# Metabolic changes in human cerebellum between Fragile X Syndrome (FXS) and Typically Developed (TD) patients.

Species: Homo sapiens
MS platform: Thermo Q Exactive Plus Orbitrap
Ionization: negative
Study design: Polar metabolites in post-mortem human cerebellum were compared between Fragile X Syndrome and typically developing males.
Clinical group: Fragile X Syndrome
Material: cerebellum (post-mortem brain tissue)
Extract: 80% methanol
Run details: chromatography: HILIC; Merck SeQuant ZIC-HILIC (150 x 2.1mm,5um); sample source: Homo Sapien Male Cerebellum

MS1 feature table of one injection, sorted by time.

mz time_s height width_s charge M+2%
213.089 93 5.4e4 6 - -
146.071 93 4.9e4 7 - -
216.089 93 4.9e4 4 - -
225.089 93 4.1e4 6 - -
112.039 93 3.5e4 45 - -
160.051 93 3.5e4 7 - -
158.046 93 2.8e4 6 - -
146.035 93 2.8e4 6 - -
106.917 93 2.0e4 42 - -
101.034 93 1.9e4 22 - -
170.081 93 1.8e4 18 - -
239.105 93 1.7e4 7 - -
243.100 93 1.7e4 7 - -
223.073 93 1.6e4 10 - -
75.007 95 1.6e5 7 - -
100.003 95 1.9e4 19 - -
94.992 95 1.7e4 12 - -
116.932 95 1.6e4 7 - -
199.097 96 2.1e4 12 - -
124.000 96 2.1e4 6 - -
168.102 98 2.1e4 19 - -
137.939 98 1.8e4 22 - -
123.044 99 1.0e5 141 - -
138.066 99 6.8e4 10 - -
149.046 99 4.2e4 10 - -
165.077 99 2.9e4 19 - -
96.055 99 2.9e4 9 - -
210.078 99 2.8e4 9 - -
130.050 99 2.6e4 12 - -
107.049 99 2.5e4 61 - -
152.071 99 2.4e4 19 - -
110.043 99 2.3e4 7 - -
122.032 99 1.7e4 7 - -
196.062 99 1.6e4 7 - -
120.065 100 1.0e5 16 - -
116.034 100 2.1e4 9 - -
115.050 100 1.9e4 9 - -
255.222 100 1.8e4 6 - -
243.160 100 1.6e4 4 - -
116.070 102 2.5e4 34 - -
